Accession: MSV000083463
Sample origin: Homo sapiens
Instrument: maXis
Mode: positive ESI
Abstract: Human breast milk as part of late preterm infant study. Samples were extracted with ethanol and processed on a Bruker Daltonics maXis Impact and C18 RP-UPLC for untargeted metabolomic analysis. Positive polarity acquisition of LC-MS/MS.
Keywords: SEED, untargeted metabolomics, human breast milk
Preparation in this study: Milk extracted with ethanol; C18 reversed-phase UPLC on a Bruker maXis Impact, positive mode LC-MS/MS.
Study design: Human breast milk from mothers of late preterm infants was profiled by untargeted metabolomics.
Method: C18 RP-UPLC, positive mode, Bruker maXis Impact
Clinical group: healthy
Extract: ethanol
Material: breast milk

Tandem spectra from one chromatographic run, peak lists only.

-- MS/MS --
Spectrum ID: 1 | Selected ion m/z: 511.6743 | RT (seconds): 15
126.0547,2%; 138.0554,6%; 170.0932,7%; 203.0521,3%; 204.0848,4%; 331.1027,2%; 347.0932,4%; 365.1063,100%
366.1097,16%; 367.1071,2%

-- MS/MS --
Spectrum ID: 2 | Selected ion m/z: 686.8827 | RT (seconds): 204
119.0814,49%; 183.1492,36%; 195.0771,29%; 202.1183,17%; 211.1451,26%; 230.1137,100%; 252.1098,18%; 282.1823,27%
365.2057,38%; 413.7322,21%; 448.2300,19%; 470.2742,18%; 572.3295,50%; 572.8297,36%

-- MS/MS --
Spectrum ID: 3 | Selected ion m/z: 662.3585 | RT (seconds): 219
157.0978,14%; 185.0907,26%; 242.1147,15%; 258.1450,10%; 263.1394,76%; 264.1415,11%; 268.1296,100%; 269.1310,8%
286.1403,80%; 287.1422,11%; 353.2178,10%; 371.2310,23%; 381.2142,39%; 399.2224,32%

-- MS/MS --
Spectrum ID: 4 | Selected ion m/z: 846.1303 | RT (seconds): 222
169.1337,71%; 183.1489,63%; 205.1186,77%; 211.1440,71%; 228.1348,96%; 230.1125,57%; 280.1650,85%; 448.2310,58%
532.7824,79%; 533.2790,66%; 572.3287,100%; 691.3564,61%; 729.4037,66%; 804.4328,65%

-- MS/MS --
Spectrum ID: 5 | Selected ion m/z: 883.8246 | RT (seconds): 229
169.1326,57%; 183.1499,69%; 205.1180,88%; 280.1655,83%; 365.2084,55%; 426.2363,56%; 448.2293,65%; 572.3304,100%
572.8322,62%; 589.3199,70%; 589.8233,54%; 729.4052,77%; 753.4087,56%; 862.4813,87%

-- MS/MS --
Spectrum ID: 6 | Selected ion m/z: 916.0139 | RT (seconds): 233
115.0861,9%; 183.1508,7%; 226.1188,37%; 227.1246,7%; 248.1255,11%; 327.1634,9%; 328.1539,7%; 333.0623,11%
345.1764,100%; 346.1801,19%; 355.2304,7%; 436.2559,12%; 555.3146,10%; 780.4329,8%

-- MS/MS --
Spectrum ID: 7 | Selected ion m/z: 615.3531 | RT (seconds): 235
70.0653,8%; 104.0528,5%; 129.1031,7%; 169.1314,5%; 197.1307,9%; 229.1018,7%; 242.1860,6%; 263.1393,100%
264.1438,18%; 310.2148,7%; 328.1686,14%; 329.1736,6%; 441.2557,6%; 509.3100,5%

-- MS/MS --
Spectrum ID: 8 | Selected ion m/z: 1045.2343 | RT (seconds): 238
169.1333,44%; 197.1293,47%; 243.1093,100%; 298.1760,42%; 372.1524,99%; 426.2351,64%; 485.2353,73%; 572.3268,46%
782.9094,67%; 783.4120,51%; 784.9428,56%; 785.4454,63%; 862.4789,51%; 1045.2322,43%

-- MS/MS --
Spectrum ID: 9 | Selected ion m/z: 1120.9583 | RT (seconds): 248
199.1804,62%; 227.1754,64%; 243.1105,54%; 426.2363,64%; 572.3293,75%; 598.3193,66%; 757.9197,62%; 784.9476,100%
785.4427,93%; 814.4606,54%; 862.4792,89%; 895.9948,71%; 896.4932,55%; 1120.9559,73%

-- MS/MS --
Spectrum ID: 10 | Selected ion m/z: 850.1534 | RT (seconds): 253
116.0695,13%; 183.1478,18%; 226.1189,54%; 227.1044,11%; 309.1539,10%; 323.1729,37%; 327.1681,12%; 341.1824,13%
355.2351,16%; 436.2554,16%; 438.2357,100%; 439.2408,25%; 511.2874,20%; 624.3745,19%

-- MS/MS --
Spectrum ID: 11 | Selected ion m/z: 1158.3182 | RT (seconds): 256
199.1803,85%; 227.1763,100%; 572.8287,35%; 711.4083,39%; 784.9449,55%; 785.4458,66%; 862.4753,57%; 871.0051,32%
871.5061,45%; 952.5322,38%; 953.0406,37%; 1143.6511,87%; 1144.6573,56%; 1158.3143,68%

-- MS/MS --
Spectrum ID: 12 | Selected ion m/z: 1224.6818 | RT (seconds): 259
172.1093,14%; 200.1026,41%; 313.1869,100%; 409.2401,21%; 426.2702,44%; 539.3550,26%; 784.9456,20%; 785.4453,17%
862.4830,29%; 970.5466,13%; 1052.0729,14%; 1052.5825,16%; 1143.6528,19%; 1224.6823,30%

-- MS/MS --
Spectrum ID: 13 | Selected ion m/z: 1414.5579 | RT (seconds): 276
183.1498,48%; 185.1669,27%; 211.1438,50%; 213.1602,58%; 310.2126,100%; 311.2159,19%; 354.1765,29%; 395.3054,24%
423.2979,54%; 453.2444,26%; 552.3159,37%; 785.4462,18%; 1143.6537,17%; 1414.5452,30%

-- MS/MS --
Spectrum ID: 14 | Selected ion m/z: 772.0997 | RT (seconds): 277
110.0720,21%; 120.0799,18%; 129.1022,9%; 183.1502,8%; 226.1186,38%; 229.1539,100%; 230.1539,9%; 235.1105,8%
263.1064,9%; 339.2035,8%; 341.1435,7%; 488.2151,8%; 608.3553,8%; 625.8409,8%

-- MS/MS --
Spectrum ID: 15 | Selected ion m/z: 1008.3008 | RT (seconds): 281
198.1236,12%; 226.1200,41%; 230.1154,6%; 323.1743,8%; 328.1545,8%; 345.1768,100%; 346.1761,15%; 358.1754,11%
436.2578,18%; 437.2610,6%; 601.2907,6%; 614.3051,7%; 713.3693,8%; 780.4310,9%

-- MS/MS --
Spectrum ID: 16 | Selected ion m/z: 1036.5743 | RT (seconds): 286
183.1511,11%; 226.1185,85%; 227.1219,12%; 323.1710,11%; 327.1672,12%; 358.1767,14%; 408.2630,13%; 436.2561,27%
437.2540,12%; 440.2526,12%; 458.2602,100%; 459.2668,27%; 713.3593,12%; 893.5112,14%

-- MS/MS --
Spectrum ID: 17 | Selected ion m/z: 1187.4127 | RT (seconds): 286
185.1275,6%; 215.1390,24%; 226.1186,28%; 323.1705,17%; 327.1633,6%; 339.2051,6%; 341.1807,8%; 378.2038,8%
436.2550,8%; 438.2348,100%; 439.2393,19%; 440.2473,7%; 614.2960,7%; 624.3697,6%

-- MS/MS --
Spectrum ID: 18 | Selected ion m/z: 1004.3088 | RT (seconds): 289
101.0711,10%; 183.1486,15%; 211.1441,17%; 226.1190,71%; 227.1233,10%; 323.1713,10%; 328.1446,9%; 339.2018,8%
345.1770,100%; 346.1805,17%; 436.2561,36%; 488.2148,9%; 555.3129,12%; 780.4315,15%

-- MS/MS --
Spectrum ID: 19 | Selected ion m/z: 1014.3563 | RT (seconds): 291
101.0718,24%; 183.1490,44%; 198.1235,31%; 211.1433,24%; 226.1189,100%; 323.1718,40%; 354.1777,36%; 355.2347,32%
408.2605,21%; 436.2553,38%; 511.2903,25%; 572.3287,20%; 624.3699,39%; 697.3708,23%

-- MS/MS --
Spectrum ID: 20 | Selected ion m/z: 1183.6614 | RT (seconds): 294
183.1475,6%; 226.1180,22%; 323.1718,16%; 339.2049,6%; 341.1828,9%; 436.2556,12%; 438.2355,100%; 439.2393,21%
440.2409,6%; 511.2902,7%; 601.2883,6%; 624.3768,7%; 1059.6218,7%; 1061.6233,6%

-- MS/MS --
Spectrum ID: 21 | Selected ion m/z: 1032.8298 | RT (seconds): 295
183.1490,24%; 211.1441,20%; 226.1182,98%; 323.1755,16%; 327.1671,18%; 339.2086,17%; 436.2563,33%; 437.2553,12%
440.2486,13%; 441.2412,13%; 458.2608,100%; 459.2639,32%; 697.3643,13%; 893.5085,13%

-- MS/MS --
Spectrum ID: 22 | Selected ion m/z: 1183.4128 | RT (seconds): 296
211.1409,7%; 226.1214,19%; 323.1709,14%; 339.2029,8%; 341.1816,11%; 436.2490,10%; 437.2566,6%; 438.2370,100%
439.2390,19%; 440.2420,7%; 511.2966,8%; 624.3685,9%; 721.4237,7%; 1078.2515,6%

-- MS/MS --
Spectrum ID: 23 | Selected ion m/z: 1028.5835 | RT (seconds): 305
183.1497,43%; 211.1452,28%; 226.1182,100%; 323.1707,34%; 327.1670,22%; 339.2032,27%; 354.1783,29%; 436.2555,41%
511.2883,26%; 572.3264,19%; 598.3076,19%; 624.3755,44%; 697.3715,24%; 862.4786,18%

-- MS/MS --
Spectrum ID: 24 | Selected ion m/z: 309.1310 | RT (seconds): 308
137.0578,5%; 201.0812,4%; 219.0900,12%; 237.1013,13%; 309.1308,100%

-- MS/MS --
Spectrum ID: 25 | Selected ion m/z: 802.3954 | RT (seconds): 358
122.0588,8%; 152.0710,32%; 153.0696,6%; 220.0397,11%; 294.0805,6%; 337.2749,93%; 338.2774,18%; 478.2986,9%
538.2944,22%; 556.3041,100%; 557.3051,35%; 586.3149,28%; 604.3259,12%; 766.3821,6%

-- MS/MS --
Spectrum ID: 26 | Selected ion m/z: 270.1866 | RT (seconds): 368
150.0909,6%; 164.1050,5%; 226.1230,9%; 240.1398,25%; 241.1484,11%; 270.1851,100%

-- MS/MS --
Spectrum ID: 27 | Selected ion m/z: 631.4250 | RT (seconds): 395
317.1801,21%; 318.1829,4%; 333.1587,4%; 333.2031,7%; 335.1233,2%; 335.1899,100%; 336.1945,23%; 337.1922,3%
351.1639,3%; 353.2005,69%; 354.2054,17%; 355.2032,3%; 595.3995,3%

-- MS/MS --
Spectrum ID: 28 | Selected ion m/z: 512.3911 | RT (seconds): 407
102.0913,13%; 123.1143,16%; 255.2324,29%; 312.2888,100%; 313.2939,19%; 339.1847,5%; 369.1930,11%; 512.3917,22%

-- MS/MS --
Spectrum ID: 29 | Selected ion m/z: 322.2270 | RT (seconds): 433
95.0837,5%; 112.0278,12%; 131.0012,53%; 149.0117,75%; 167.0231,29%; 211.2057,15%; 217.1277,5%; 223.0474,23%
267.1635,15%; 285.1752,55%; 285.2433,15%; 286.1785,6%; 303.1845,100%; 304.1865,22%

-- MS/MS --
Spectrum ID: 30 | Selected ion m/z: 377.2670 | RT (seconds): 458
95.0856,10%; 131.0009,11%; 149.0083,6%; 319.1918,9%; 320.1931,5%; 337.2010,25%; 338.2034,17%; 341.1961,8%
377.2660,100%

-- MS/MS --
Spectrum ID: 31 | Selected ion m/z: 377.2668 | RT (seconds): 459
131.0023,6%; 319.1929,5%; 337.2049,19%; 338.2079,10%; 377.2676,100%

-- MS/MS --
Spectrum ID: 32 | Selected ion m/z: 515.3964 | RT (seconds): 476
112.0278,17%; 121.0337,6%; 149.0114,6%; 223.0481,22%; 231.1438,51%; 240.1490,11%; 295.1932,6%; 313.2047,10%
331.2161,32%; 350.2578,100%; 350.7594,45%; 351.2573,12%; 387.2414,26%; 405.2506,7%

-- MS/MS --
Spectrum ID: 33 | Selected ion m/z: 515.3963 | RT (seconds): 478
112.0297,18%; 131.0017,9%; 149.0118,14%; 167.0213,10%; 223.0498,26%; 231.1425,64%; 240.1509,10%; 313.2096,19%
331.2155,41%; 350.2588,100%; 350.7605,49%; 351.2600,11%; 387.2432,37%; 405.2528,10%

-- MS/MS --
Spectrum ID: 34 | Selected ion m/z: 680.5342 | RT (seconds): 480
184.0735,14%; 343.1948,3%; 349.2122,11%; 353.2655,100%; 354.2697,13%; 495.4051,4%; 677.4923,3%

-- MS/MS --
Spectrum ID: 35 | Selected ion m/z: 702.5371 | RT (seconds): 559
107.0837,3%; 135.1187,3%; 184.0742,100%; 185.0788,6%; 266.2892,4%; 279.2678,7%; 313.2795,11%; 314.2746,4%
339.2892,75%; 340.2902,6%; 341.3013,5%; 364.2587,10%; 365.2719,4%; 561.5213,7%

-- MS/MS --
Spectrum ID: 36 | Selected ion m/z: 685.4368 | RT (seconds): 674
685.4342,100%

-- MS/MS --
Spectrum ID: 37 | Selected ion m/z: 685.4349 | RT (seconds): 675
685.2681,2%; 685.3334,2%; 685.4355,100%

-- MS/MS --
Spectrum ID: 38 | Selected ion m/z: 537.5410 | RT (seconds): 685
281.2961,19%; 282.2796,100%; 283.2845,16%; 284.2859,4%; 299.3045,24%; 300.3075,5%

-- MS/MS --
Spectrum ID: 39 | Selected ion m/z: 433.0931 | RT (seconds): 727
90.9764,14%; 158.9650,19%; 177.0168,5%; 184.8881,6%; 365.1051,100%; 366.1049,16%; 367.1006,6%; 431.2921,5%

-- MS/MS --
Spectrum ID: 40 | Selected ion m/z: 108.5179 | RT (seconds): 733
57.9377,100%; 88.0059,25%; 97.0095,35%; 99.9466,33%; 101.9480,76%; 102.9563,20%; 106.0163,27%
